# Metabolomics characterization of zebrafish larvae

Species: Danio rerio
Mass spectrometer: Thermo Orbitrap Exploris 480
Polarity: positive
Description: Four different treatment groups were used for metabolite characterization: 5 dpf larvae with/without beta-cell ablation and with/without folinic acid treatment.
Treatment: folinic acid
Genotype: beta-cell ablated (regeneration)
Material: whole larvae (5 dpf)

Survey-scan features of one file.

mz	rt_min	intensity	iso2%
198.190	10.87	2.7e5	-
124.024	10.89	9.7e4	-
172.153	10.90	1.5e5	-
181.170	10.93	6.8e4	-
74.096	10.94	2.6e5	-
136.062	10.94	1.9e5	-
188.184	10.94	7.5e4	-
76.088	10.95	8.4e4	-
182.173	10.96	3.1e5	-
199.181	10.96	2.3e5	-
80.037	10.98	1.3e5	-
82.053	10.98	1.2e5	-
146.980	10.98	9.0e4	-
74.096	10.99	2.3e5	-
84.081	11.00	9.4e4	-
90.091	11.03	1.0e5	-
89.107	11.06	5.7e5	-
132.102	11.08	1.1e5	-
114.066	11.09	5.0e5	-
74.096	11.23	2.6e5	-
144.982	11.23	1.8e5	-
169.170	11.23	1.2e5	-
74.096	11.26	2.4e5	-
262.201	11.32	6.9e4	-
89.107	11.36	5.0e5	-
194.118	11.37	2.8e5	-
72.081	11.41	5.6e5	-
88.076	11.65	3.0e5	-
152.118	11.67	1.5e5	-
89.107	11.72	4.4e5	-
100.112	11.86	2.0e5	-
80.037	11.97	1.3e5	-
170.129	12.03	1.0e5	-
246.206	12.04	4.5e5	-
89.107	12.12	4.6e5	-
264.217	12.12	8.2e4	-
146.165	12.13	7.7e4	-
178.123	12.14	1.1e5	-
247.210	12.14	6.8e4	-
287.244	12.15	7.3e4	-
262.982	12.18	8.3e4	-
222.006	12.21	8.1e4	-
155.154	12.23	1.2e5	-
119.090	12.23	7.8e4	-
104.992	12.26	2.5e5	-
176.139	12.27	2.5e5	-
199.039	12.47	3.0e5	-
199.001	12.54	1.1e5	-
156.042	12.54	1.1e5	-
180.979	12.56	1.5e5	-
241.050	12.59	6.8e4	-
172.072	12.60	1.7e5	-
135.102	12.62	1.2e5	-
268.999	12.63	2.3e5	-
204.089	12.63	1.0e5	-
200.023	12.65	4.5e5	-
195.977	12.67	1.4e5	-
158.012	12.69	6.7e5	-
279.093	12.69	1.8e5	-
176.023	12.69	1.2e5	-
199.999	12.69	1.1e5	-
98.975	12.69	7.6e4	-
203.086	12.78	5.6e5	-
186.995	12.79	1.7e5	-
218.943	12.79	8.5e4	-
84.044	12.82	8.2e4	-
114.091	12.85	1.2e5	-
123.055	12.86	1.3e5	-
182.066	12.86	8.8e4	-
186.043	12.86	7.9e4	-
206.027	12.86	6.8e4	-
195.123	12.87	1.3e5	-
160.045	12.90	1.5e5	-
152.057	12.90	1.5e5	-
268.104	12.90	8.1e4	-
183.061	12.95	6.9e5	16
124.024	12.95	2.6e5	-
163.133	12.95	1.5e5	-
252.109	12.95	8.0e4	-
184.045	12.96	5.2e5	-
202.057	12.96	1.6e5	-
201.072	12.96	8.3e4	-
142.035	12.97	5.9e5	14
225.072	12.97	1.2e5	-
170.081	12.98	2.3e5	-
284.972	12.98	1.9e5	-
131.070	12.98	1.4e5	-
202.969	12.98	1.3e5	-
179.035	12.98	1.2e5	-
300.946	12.98	9.8e4	-
151.097	12.98	9.0e4	-
247.004	12.98	7.8e4	-
366.976	12.98	7.2e4	-
124.087	13.81	6.8e4	-
124.087	13.97	5.4e5	-
123.079	13.97	1.5e5	-
171.149	13.97	1.0e5	-
179.093	13.97	8.2e4	-
130.905	14.60	6.8e4	-
130.905	14.64	6.9e4	-
128.904	15.96	9.8e4	-
128.904	16.16	1.0e5	-
130.905	16.24	8.4e4	-
128.904	16.72	9.7e4	-
128.904	16.82	1.0e5	-
